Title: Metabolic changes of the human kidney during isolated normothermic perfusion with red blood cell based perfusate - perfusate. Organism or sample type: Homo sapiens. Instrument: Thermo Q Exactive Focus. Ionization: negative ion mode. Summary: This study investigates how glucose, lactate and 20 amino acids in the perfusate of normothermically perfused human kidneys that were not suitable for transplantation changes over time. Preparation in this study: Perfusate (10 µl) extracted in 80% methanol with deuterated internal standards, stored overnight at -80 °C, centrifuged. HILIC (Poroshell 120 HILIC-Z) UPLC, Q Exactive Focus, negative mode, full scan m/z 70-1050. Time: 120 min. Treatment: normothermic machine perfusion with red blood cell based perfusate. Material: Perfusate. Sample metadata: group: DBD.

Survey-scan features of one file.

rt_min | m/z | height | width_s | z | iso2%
15.42 | 125.900 | 3.7e4 | 8 | - | -
15.42 | 187.051 | 3.1e4 | 58 | - | -
15.44 | 175.004 | 2.8e4 | 4 | - | -
15.46 | 196.903 | 5.0e4 | 5 | - | -
15.46 | 358.906 | 4.5e4 | 155 | - | -
15.48 | 118.999 | 4.9e4 | 9 | - | -
15.49 | 128.035 | 1.2e5 | 541 | - | -
15.49 | 175.005 | 3.0e4 | 13 | - | -
15.50 | 96.977 | 8.6e4 | 7 | - | -
15.52 | 76.970 | 6.6e4 | 7 | - | -
15.52 | 125.900 | 4.0e4 | 12 | - | -
15.54 | 92.034 | 2.5e5 | 172 | - | -
15.54 | 130.060 | 3.3e4 | 10 | - | -
15.54 | 115.007 | 2.0e5 | 9 | - | -
15.55 | 78.958 | 2.0e5 | 8 | - | -
15.57 | 174.892 | 7.8e4 | 3 | - | -
15.57 | 188.059 | 3.2e4 | 30 | - | -
15.58 | 217.853 | 2.5e5 | 11 | - | -
15.58 | 214.859 | 1.1e5 | 12 | - | -
15.58 | 218.852 | 6.1e4 | 9 | - | -
15.59 | 76.970 | 5.7e4 | 3 | - | -
15.59 | 292.836 | 3.5e4 | 8 | - | -
15.60 | 294.831 | 2.6e5 | 12 | 1 | 12
15.60 | 78.958 | 1.8e5 | 4 | - | -
15.60 | 276.879 | 1.2e5 | 235 | - | -
15.62 | 88.040 | 5.7e4 | 95 | - | -
15.64 | 196.903 | 6.0e4 | 20 | - | -
15.68 | 125.900 | 3.8e4 | 4 | - | -
15.69 | 78.958 | 1.8e5 | 10 | - | -
15.70 | 156.894 | 3.1e4 | 24 | - | -
15.71 | 125.900 | 3.8e4 | 8 | - | -
15.73 | 130.060 | 3.4e4 | 19 | - | -
15.74 | 272.882 | 4.5e4 | 12 | - | -
15.75 | 175.006 | 3.3e4 | 26 | - | -
15.76 | 118.999 | 4.7e4 | 9 | - | -
15.77 | 174.893 | 1.3e5 | 7 | - | -
15.79 | 136.991 | 6.7e4 | 44 | - | -
15.80 | 174.906 | 3.2e4 | 5 | - | -
15.80 | 115.007 | 2.1e5 | 14 | - | -
15.80 | 76.970 | 6.8e4 | 6 | - | -
